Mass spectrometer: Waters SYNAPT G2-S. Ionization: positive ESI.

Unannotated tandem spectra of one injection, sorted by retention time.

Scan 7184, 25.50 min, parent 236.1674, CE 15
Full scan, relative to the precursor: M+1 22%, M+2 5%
87.0610 42
105.8547 42
108.9623 40
152.0303 55
152.0678 66
152.9602 73
165.2072 55
165.7927 100
188.8859 74
198.9497 48
213.9482 66
214.1673 63
224.8192 61
233.9329 47

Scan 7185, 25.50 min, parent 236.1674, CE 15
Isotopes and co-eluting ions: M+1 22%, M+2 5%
59.0305 37
87.0637 63
104.0719 51
113.8575 41
115.0941 100
122.0715 23
145.0997 43
156.0589 41
178.0862 44
179.1039 31

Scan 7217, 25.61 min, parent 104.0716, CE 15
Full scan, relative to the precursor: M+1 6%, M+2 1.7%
57.3126 55
58.8552 49
59.3847 46
66.6645 30
70.6529 100
70.9997 60
78.3214 34
85.9783 38
96.3675 51
97.0075 81
97.3515 85

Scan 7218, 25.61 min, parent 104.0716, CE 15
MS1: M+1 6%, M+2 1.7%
50.1736 100
64.2483 56
98.6360 78

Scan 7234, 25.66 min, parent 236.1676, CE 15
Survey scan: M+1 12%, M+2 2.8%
87.0643 100
101.8522 50
104.0724 47
112.8670 91
143.0877 27
147.0686 31
164.0593 38
169.0321 36
171.1191 29
176.0722 39
189.0932 30
194.9654 32
201.0700 66
221.8452 32

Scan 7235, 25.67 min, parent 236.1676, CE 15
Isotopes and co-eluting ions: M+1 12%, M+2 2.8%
87.0610 49
89.0421 74
123.0439 45
125.0573 49
125.0693 100
133.1053 45
167.1824 68
171.1219 92
182.1019 49
192.1074 60

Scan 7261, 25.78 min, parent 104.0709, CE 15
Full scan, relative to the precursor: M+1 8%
56.0183 96
64.0164 100
90.8744 50
93.0606 96
95.0870 56
100.0474 81

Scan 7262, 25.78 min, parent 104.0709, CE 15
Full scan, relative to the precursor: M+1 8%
92.6919 40
101.2270 100

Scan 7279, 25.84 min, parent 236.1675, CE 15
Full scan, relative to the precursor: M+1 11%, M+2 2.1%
87.0234 25
87.0630 100
89.0417 24
104.0729 21
107.0660 20
107.0860 43
108.0824 19
116.0552 28
132.0444 61
135.0318 43
147.9224 22
163.0481 24
172.9973 28
196.2156 20

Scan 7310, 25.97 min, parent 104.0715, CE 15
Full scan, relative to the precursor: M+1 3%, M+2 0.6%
51.9420 57
62.0213 32
78.0915 100
97.9967 37
101.9129 84

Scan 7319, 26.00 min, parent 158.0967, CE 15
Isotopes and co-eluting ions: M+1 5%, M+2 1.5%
81.8899 5
86.9636 20
91.0527 6
92.9201 5
103.0560 8
113.9616 10
116.0577 8
119.0836 9
131.0865 6
131.8598 6
142.0652 15
143.0733 11
156.0809 11
158.0966 100

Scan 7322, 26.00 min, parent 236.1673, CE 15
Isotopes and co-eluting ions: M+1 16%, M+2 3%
62.0682 59
91.9612 67
115.0566 44
115.1414 42
124.0642 53
124.0814 45
135.0932 60
141.9292 100
149.8610 49
177.1054 49
193.8075 81
210.7986 42
230.2802 55
232.7596 48

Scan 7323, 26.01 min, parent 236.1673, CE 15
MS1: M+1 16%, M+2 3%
87.0641 26
89.0442 36
104.0700 38
107.0520 57
108.8574 42
110.0601 43
115.0951 52
116.0925 38
117.0756 26
131.0522 57
134.0329 100
148.1140 27
181.0952 67
217.1208 72

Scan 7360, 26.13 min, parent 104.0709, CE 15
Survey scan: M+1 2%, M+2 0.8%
66.9405 59
72.0480 61
75.0736 37
83.1060 100
88.0157 46
98.1319 56

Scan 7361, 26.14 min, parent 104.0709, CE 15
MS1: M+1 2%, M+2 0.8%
58.9258 100
61.6406 45
71.8444 70
81.1645 45
86.2332 52

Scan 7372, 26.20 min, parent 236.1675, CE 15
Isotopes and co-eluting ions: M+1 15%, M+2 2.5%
56.9018 38
89.0412 100
91.0204 45
93.0689 81
110.9998 29
115.1410 31
117.0765 44
134.9516 29
203.0829 44

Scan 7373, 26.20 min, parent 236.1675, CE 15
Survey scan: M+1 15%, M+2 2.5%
59.0316 36
60.0301 40
87.0632 100
89.0425 46
104.0701 29
109.0010 30
143.0866 47
159.0794 26
159.8089 24

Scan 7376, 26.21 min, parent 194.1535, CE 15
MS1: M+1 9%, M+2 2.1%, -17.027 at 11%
75.9245 42
79.0543 55
107.0522 82
134.0205 73
138.0907 58
150.0566 42
153.0998 58
162.0363 100
165.1089 69
166.1553 49
172.8845 49
177.7811 73
184.9952 60
191.8836 42

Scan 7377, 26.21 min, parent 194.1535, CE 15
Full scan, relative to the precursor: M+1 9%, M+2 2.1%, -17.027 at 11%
94.0656 49
120.0825 23
135.0468 100
138.0940 33
162.9424 30
163.0374 95
163.0426 41
164.1079 34
168.2110 20

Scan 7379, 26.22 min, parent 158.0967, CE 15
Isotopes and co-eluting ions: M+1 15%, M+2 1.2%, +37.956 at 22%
59.0208 34
70.9900 51
78.1031 35
98.0145 27
117.8894 30
125.8770 100
131.0867 32
132.9802 38
133.0613 28
143.0724 93
144.0959 39
146.0817 61
147.1182 42
158.0951 84

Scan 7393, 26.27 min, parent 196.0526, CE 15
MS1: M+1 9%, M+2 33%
62.0271 25
68.9326 16
89.0501 28
90.0534 23
90.9714 18
93.0584 18
98.0524 32
107.0474 19
110.0967 21
127.0160 21
149.9713 27
164.8220 32
179.0420 16
196.0536 100

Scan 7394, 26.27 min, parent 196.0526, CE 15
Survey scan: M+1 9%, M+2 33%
105.0514 19
122.0677 13
131.0726 31
132.0825 30
133.0894 29
140.0235 62
164.0455 16
178.1425 12
179.0353 19
182.0465 13
196.0512 100

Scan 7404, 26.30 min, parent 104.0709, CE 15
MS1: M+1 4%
50.4493 80
52.8542 58
53.1189 43
58.8574 58
64.3586 55
76.5671 60
81.4712 78
82.6416 78
87.6268 49
90.7146 65
91.1307 100
96.3576 46
98.9226 48
99.7527 57

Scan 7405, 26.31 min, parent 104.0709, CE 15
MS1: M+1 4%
66.4656 54
76.9648 36
95.2790 100

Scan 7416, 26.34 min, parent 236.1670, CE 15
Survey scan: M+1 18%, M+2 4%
63.9159 33
77.0324 43
79.0038 39
87.0622 73
90.8693 29
95.9873 29
118.1315 100
130.9421 54
133.1009 61
145.9988 39
178.1222 43
218.1659 50
222.1288 80
229.8822 46

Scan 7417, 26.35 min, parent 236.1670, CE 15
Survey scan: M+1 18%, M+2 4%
75.0262 52
87.0630 100
89.0441 84
110.9987 22
115.0580 41
145.0831 24
145.1026 30
208.0844 24

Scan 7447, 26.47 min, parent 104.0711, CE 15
51.9460 51
67.9844 100
99.0140 34
101.1146 57

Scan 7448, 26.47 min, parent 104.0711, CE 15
58.8134 100
67.4912 68
67.5139 98
67.6115 91

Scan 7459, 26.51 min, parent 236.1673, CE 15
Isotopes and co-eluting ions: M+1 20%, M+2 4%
52.9009 43
56.0500 44
87.0650 33
89.0417 100
100.8973 34
115.0198 55
126.1052 35
135.1072 40
157.0269 57
171.1419 49
175.8919 32
194.1149 47
199.1804 34
210.8175 55

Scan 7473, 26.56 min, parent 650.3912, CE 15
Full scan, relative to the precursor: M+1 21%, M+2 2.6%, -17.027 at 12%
75.9281 57
89.0623 68
108.9166 61
109.0645 69
156.8118 56
159.0109 84
288.9369 82
333.9741 61
455.1910 75
470.2681 100
481.2742 83
495.5670 60
534.3253 66
638.0419 59

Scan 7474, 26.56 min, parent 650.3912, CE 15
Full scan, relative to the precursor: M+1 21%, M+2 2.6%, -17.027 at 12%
134.8923 45
139.0782 61
217.1801 49
253.1587 87
364.2288 78
429.3300 51
432.2789 61
484.7541 60
501.4907 71
601.7751 45
610.5356 52
620.8713 53
626.7721 48
633.8649 100

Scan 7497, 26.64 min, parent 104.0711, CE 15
54.9292 39
55.5481 44
57.6308 61
57.8533 30
59.7562 67
62.6469 100
64.9994 21
66.3442 32
69.1925 29
88.8298 29
91.7098 26

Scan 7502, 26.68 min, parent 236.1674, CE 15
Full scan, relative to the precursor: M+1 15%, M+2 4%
57.9101 44
59.0320 77
61.0105 60
91.1049 100
102.0842 64
125.0741 68
141.9414 68
171.2143 55
177.0810 83
177.8937 51
179.0685 66
212.2085 100
224.1592 79
227.8120 62

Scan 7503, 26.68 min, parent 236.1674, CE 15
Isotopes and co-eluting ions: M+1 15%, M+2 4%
88.0631 44
93.0194 19
104.0709 100
108.1015 22
175.0562 29
178.1805 40
202.9742 30

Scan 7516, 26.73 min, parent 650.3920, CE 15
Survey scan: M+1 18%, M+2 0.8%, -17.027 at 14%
62.0374 70
89.0600 97
113.0609 66
149.9923 60
202.1343 51
325.0560 100
431.1240 56
461.9698 53
486.4656 65
505.3129 51
607.4904 54
611.3564 58
611.7512 52
628.8118 53

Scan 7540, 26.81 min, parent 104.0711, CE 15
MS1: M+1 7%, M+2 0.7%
54.0786 33
59.2079 41
67.4651 34
70.6683 27
71.5704 25
72.6610 100
74.1015 48
81.0389 30
84.3834 51
93.1343 26
98.5310 53
102.3692 39

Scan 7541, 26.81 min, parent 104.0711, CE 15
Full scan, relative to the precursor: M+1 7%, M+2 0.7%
86.9672 100

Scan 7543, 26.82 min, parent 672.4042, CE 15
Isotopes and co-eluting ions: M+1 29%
131.0723 100
136.0900 57
177.1117 59
197.2271 83
299.0382 59
321.0161 59
483.1503 77
533.8275 60
534.0670 54
601.4076 79
610.6917 59
619.6208 72
627.9601 59
644.7192 74

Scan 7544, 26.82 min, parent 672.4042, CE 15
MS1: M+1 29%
111.0435 43
266.1635 52
294.7804 58
322.2084 53
375.0060 50
375.1965 84
383.3483 76
419.2341 48
481.7881 56
493.7229 100
508.2646 98
528.1752 68
528.9363 76
664.4008 69

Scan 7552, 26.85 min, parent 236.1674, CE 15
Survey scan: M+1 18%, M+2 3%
73.0199 51
87.0304 71
87.0627 63
89.0416 100
107.0205 79
117.0768 39
126.0462 63
145.9937 64
173.9928 74
175.2050 55
191.0033 45
201.9572 72
206.0161 83
214.2678 51

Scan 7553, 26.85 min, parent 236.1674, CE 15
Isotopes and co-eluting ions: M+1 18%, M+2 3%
76.0253 33
87.0633 29
114.8475 47
115.0957 45
129.0757 90
159.0807 23
160.1147 38
161.0994 63
177.1569 51
179.0855 31
185.2093 100

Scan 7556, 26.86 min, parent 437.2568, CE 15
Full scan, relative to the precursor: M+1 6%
121.0468 100
136.0633 78
149.0847 55
177.0453 60
245.0668 77
251.9457 57
253.0892 93
268.2979 55
286.9351 61
312.8347 55
317.9654 73
355.9304 93
362.1192 67
366.3356 55

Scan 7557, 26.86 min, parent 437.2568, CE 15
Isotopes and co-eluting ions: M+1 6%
140.0737 26
140.9161 46
200.8944 100
223.1085 26
232.0662 37
242.9204 57
245.1101 84
253.1100 44
286.8910 93
304.1101 59
381.4412 59
393.1152 56
413.4170 53
423.6625 35

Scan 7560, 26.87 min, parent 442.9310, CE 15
67.9654 76
97.0296 45
131.9136 63
148.9902 64
201.0203 38
257.1760 49
262.1780 72
264.1777 64
328.1556 100
347.2300 43
373.9998 40
402.9206 41
410.2394 96
420.2822 46

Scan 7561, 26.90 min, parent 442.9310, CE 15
83.0482 69
112.0138 92
266.5558 100
341.0238 60

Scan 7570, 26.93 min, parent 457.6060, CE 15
108.0138 48
182.1549 59
244.9381 51
278.1278 54
286.8821 48
295.7643 100
355.1200 51
376.8961 64
378.9014 81
415.0162 57
423.7027 51
431.9383 49
447.0092 68
450.2343 83

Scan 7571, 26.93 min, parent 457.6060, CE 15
89.0606 62
131.0691 76
168.0934 87
207.0895 53
243.9375 51
244.1125 51
259.0945 53
365.0276 89
389.2200 47
428.3865 44
436.6570 100
440.2823 62

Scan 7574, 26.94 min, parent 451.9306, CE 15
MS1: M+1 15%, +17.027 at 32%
119.8785 86
134.9939 52
163.8454 48
167.8470 100
187.9233 65
208.2520 68
219.9806 72
270.7433 65
346.9201 72
352.9435 67
364.3368 49
365.7320 66
375.6720 66
401.3206 54

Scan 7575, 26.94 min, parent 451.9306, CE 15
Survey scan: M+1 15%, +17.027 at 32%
89.0591 29
121.0641 29
137.0625 67
151.0971 43
199.0972 51
327.1941 41
343.7371 31
343.9844 54
344.8516 100
371.2213 37
395.6656 29
419.2334 49
426.6955 29
440.5299 29

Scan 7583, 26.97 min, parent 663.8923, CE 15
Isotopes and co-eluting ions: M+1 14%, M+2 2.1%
173.9938 51
225.1132 46
227.2386 53
274.0765 47
329.2751 70
355.3600 63
417.8329 45
531.2087 63
573.3254 51
606.9632 100
630.3329 59
652.3221 61
658.4433 99
658.9929 78

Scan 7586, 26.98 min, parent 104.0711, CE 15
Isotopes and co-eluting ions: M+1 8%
64.5175 24
73.4288 18
74.3471 39
76.4624 61
83.9041 100
84.8162 30
95.8440 17
96.0035 27

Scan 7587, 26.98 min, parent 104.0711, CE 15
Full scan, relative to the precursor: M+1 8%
80.7451 100

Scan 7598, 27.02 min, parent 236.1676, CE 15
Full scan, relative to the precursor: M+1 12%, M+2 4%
59.0315 68
69.9087 55
87.0630 49
114.9206 79
115.0366 37
115.0921 100
134.0838 42
145.1015 74
170.1027 65
170.1169 52

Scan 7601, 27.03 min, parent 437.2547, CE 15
87.0942 51
114.8683 49
146.0739 49
149.0717 52
240.8355 44
247.7636 46
258.7654 62
308.3476 56
314.3346 71
362.1130 46
386.1874 44
398.6502 100
409.2053 65
418.3332 55

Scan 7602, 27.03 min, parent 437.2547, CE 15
83.0521 28
89.0599 100
99.0433 21
116.9375 62
146.8269 42
214.1899 20
265.0522 33
283.1745 32
305.1244 30
392.3678 41

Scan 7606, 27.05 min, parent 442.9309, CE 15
81.0118 94
98.0670 78
103.1034 73
122.8816 65
167.8640 53
208.0907 52
225.0931 49
225.7909 51
332.0887 51
356.8352 100
366.1053 68
374.4517 71
389.1581 51
424.2839 60

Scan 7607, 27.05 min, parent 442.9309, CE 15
83.0133 100
97.0663 69
100.0934 56
101.0196 51
155.9825 45
175.0090 100
197.2346 37
235.0338 39
251.1510 33
324.8462 92
327.1526 41
367.1021 33
371.2124 31
413.9929 69

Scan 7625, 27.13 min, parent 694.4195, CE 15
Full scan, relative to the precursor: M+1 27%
89.0597 34
133.1099 44
156.1872 40
188.1701 50
207.9670 67
303.1961 36
382.2238 47
445.6809 50
647.8902 42
677.3817 62
685.8378 40
686.4001 100
686.4116 53
688.5599 44

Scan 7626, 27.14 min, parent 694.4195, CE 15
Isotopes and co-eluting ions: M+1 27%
89.0628 55
133.0856 62
254.2622 52
295.0964 62
391.9100 56
415.2482 52
438.0903 97
452.1448 76
500.2290 69
500.7233 55
580.3401 61
591.9616 58
677.8994 83
687.0822 100

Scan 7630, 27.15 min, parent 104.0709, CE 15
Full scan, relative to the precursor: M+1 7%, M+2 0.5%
59.1059 37
61.7436 100
62.7523 22
62.8203 37
71.2107 13
80.4439 24
87.2020 28
87.2492 14
93.5777 59
94.6059 20
96.4876 28
100.1175 14
100.8448 16

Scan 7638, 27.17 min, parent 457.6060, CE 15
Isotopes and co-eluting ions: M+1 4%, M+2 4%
135.0545 99
157.9704 47
189.0881 53
195.1494 68
228.1922 78
260.8903 75
322.9739 58
360.6838 79
371.7417 78
390.3464 64
401.4266 65
418.2487 47
427.9255 51
442.9417 100

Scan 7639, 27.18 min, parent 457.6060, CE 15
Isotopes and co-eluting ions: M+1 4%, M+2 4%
133.0876 48
189.0916 23
254.8309 59
273.1205 34
274.1918 100
274.8935 25
275.3406 31
316.0942 67
333.2732 25
361.2091 26
371.4004 74
409.1524 34
434.7853 26
451.5151 98

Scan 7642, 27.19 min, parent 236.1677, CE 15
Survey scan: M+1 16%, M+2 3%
52.9602 50
75.0281 57
87.0636 53
89.9725 57
90.0651 51
109.0672 51
115.0587 74
132.1151 58
138.8888 51
146.8157 36
155.1556 64
190.0579 100
198.2002 57
204.0724 45

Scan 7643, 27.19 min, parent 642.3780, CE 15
278.2908 100
308.1798 47
371.2237 52
406.9348 37
422.1669 37
436.9064 67
441.7455 43
446.0815 66
529.7158 38
567.3362 100
593.5681 43
610.6469 42
621.9089 71
634.7079 45

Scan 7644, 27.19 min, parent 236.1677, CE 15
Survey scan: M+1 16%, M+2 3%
59.0311 31
60.0357 26
62.0101 47
77.0405 31
90.0451 100
104.0571 49
109.0056 36
115.0577 71
115.0940 56
143.0840 43
162.1298 25
178.9705 23
182.1230 31
217.7697 89

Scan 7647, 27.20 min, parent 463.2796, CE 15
73.0180 51
98.9656 58
133.0862 52
146.8652 49
155.8119 100
184.1282 76
237.0593 56
237.0749 93
251.2462 69
257.2742 50
328.2109 66
359.8275 62
388.1116 49
412.4896 58

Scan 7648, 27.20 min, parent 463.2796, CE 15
89.0593 66
187.1118 31
209.1637 26
222.1677 46
233.2247 32
363.1242 29
367.1021 65
371.2323 44
412.8181 100
415.2036 44
441.6545 68
451.4507 38
451.6552 57
453.0846 57

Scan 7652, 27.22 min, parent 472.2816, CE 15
199.9282 22
204.0865 85
214.9722 47
257.0263 35
274.8210 21
306.8521 35
334.3144 100
343.3705 22
379.4092 42
394.2238 51
415.6650 29
435.3055 46
451.2527 28
451.7245 44

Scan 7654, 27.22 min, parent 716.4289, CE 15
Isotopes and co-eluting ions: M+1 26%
93.0542 57
178.1432 52
353.7599 100
382.1400 54
433.3714 51
441.2344 57
453.9446 51
473.2500 58
539.7018 72
564.2972 67
604.9495 80
672.2416 89
699.9049 51
708.4314 76

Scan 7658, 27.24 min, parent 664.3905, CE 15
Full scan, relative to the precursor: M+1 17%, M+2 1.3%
133.0845 69
284.2482 70
287.7607 88
313.3144 100
327.0608 63
340.1886 60
350.9273 61
353.3127 78
411.6728 65
534.3051 56
546.8793 57
589.3054 69
630.3484 55
657.9966 56

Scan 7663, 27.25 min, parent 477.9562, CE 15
99.9317 67
142.9400 70
177.8734 57
192.8987 49
243.8601 46
328.3900 63
339.4192 55
347.0309 46
356.3828 59
358.1025 67
425.0746 100
449.4362 45
461.6723 71
475.7474 57

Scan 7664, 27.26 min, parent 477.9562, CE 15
87.0451 48
96.0638 48
116.1468 58
196.1307 54
244.0910 48
267.1394 94
300.2781 69
327.1072 83
391.1974 56
398.3644 77
433.7639 56
438.6559 79
442.4182 65
469.8216 100

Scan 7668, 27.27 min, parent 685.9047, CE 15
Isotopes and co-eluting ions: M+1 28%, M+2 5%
90.8926 32
152.8168 32
191.0526 34
280.7288 33
334.7380 47
396.7229 55
404.4829 46
427.3571 45
459.9586 32
511.8544 35
553.7186 46
616.7031 100
649.8231 37
656.3196 32

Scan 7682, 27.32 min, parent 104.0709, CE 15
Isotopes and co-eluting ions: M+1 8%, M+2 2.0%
56.0035 48
63.3462 81
66.4790 26
72.7773 48
73.3378 35
73.3982 89
78.5113 100
79.8183 48
81.1681 27
85.0961 65
86.1822 32
87.6729 40
87.9753 24
90.4818 95

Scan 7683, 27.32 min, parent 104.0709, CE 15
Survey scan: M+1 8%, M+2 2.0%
98.3584 100

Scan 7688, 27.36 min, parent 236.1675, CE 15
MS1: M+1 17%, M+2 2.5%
59.0302 66
76.0293 81
87.0605 52
91.0211 64
100.0584 56
107.0539 62
115.0951 74
129.0527 62
144.9893 57
150.0486 79
159.1450 72
183.8316 98
198.1981 59
226.9640 100

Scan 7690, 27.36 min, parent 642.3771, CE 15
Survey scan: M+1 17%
89.0585 97
111.0433 100
207.0305 31
257.1146 37
355.1969 34
357.0283 33
425.4639 54
471.4880 34
528.2950 48
582.0693 63
599.3821 53
602.7983 35
607.0844 43
611.3481 40

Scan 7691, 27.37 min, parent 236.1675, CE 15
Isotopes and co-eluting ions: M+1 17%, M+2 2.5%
61.0112 15
87.0630 100
89.0410 31
89.0584 13
101.0577 12
134.0989 12
163.9948 48
180.0808 14
206.8001 16
218.0732 14

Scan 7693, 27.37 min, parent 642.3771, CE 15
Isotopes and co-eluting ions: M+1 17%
89.0606 71
95.0484 37
111.0436 68
133.0860 100
137.0596 48
199.1037 38
415.2549 44
438.8867 79
554.0427 38
567.3867 52
570.8406 47
576.1270 36
580.2529 39
625.8394 37

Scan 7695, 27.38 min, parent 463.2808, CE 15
66.0889 64
111.0481 54
125.9678 98
136.0676 66
153.0551 56
157.8239 52
227.7779 43
242.7845 88
256.1790 43
277.9178 66
283.1025 100
311.3479 52
401.9298 58
436.8452 54

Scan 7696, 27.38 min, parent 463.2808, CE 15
88.0480 25
111.0437 24
135.0797 25
155.0692 29
266.8766 39
285.7992 75
304.6839 39
335.1779 31
356.9414 42
390.4502 70
397.6942 44
453.8146 100
453.8542 26
456.9601 30

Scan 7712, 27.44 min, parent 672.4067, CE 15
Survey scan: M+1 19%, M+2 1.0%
70.9892 66
185.8879 91
202.2424 62
292.0403 63
321.1841 65
401.2165 63
423.9449 100
431.8866 63
457.4934 68
580.3351 63
583.9528 76
652.1401 95
663.5089 74
665.8403 80

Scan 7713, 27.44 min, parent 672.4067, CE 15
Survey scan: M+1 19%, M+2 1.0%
133.0793 49
283.1698 81
313.1625 55
425.6978 68
458.3958 53
512.4584 55
560.8931 57
578.1555 66
582.0887 62
655.3778 95
656.3663 96
669.4870 53
669.9794 84
672.4050 100

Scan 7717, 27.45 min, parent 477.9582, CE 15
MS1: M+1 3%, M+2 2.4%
92.0911 58
131.9201 42
148.8807 48
155.9348 41
173.8740 39
181.8873 38
239.9395 47
241.1975 100
298.0879 46
306.2973 77
330.2177 53
413.0200 49
441.8083 48
445.3976 54

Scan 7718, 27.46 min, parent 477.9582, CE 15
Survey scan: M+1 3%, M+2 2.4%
140.9117 23
320.3711 57
351.1840 100
360.1861 34
371.7943 30
393.8766 44
411.7726 79
422.0782 43
422.1658 36
425.6758 23
442.7778 41
445.7899 38
452.2671 31
462.2949 98

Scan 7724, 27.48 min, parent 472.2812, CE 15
132.0195 36
135.8839 37
136.8660 100
170.0204 35
221.0830 44
275.0912 33
281.7598 34
285.1005 33
323.3362 54
338.1409 43
377.2236 37
421.9564 40
435.6864 62
445.4706 50

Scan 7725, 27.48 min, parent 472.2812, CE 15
114.0936 22
121.0796 48
167.0852 97
183.0342 100
199.1313 33
211.8723 34
214.1399 24
281.8481 34
282.1059 22
288.8202 60
298.2117 36
326.0487 42
420.1474 72
433.2042 60

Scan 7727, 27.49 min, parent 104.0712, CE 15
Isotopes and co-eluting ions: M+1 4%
52.4223 64
53.4733 76
59.1925 28
62.5620 29
62.7740 18
68.5575 26
69.6259 47
70.7680 25
83.5577 19
83.6048 35
86.0971 18
94.5801 100
99.5288 57
99.5806 67

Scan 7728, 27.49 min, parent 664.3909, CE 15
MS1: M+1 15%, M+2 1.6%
133.0847 99
139.8311 51
189.0061 37
321.7854 50
341.2491 40
372.9490 71
423.4391 37
465.2318 51
467.3623 53
537.3044 100
598.2075 45
618.8912 62
633.8668 59
658.7316 40

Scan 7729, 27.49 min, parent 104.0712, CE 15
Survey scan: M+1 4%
85.8223 100

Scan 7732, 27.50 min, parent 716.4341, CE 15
65.0778 85
133.0860 68
193.1325 58
198.2504 65
231.9990 65
305.7817 56
385.2202 100
402.4075 56
403.2795 67
420.2845 68
473.9198 64
483.0459 92
568.6182 95
707.9247 67
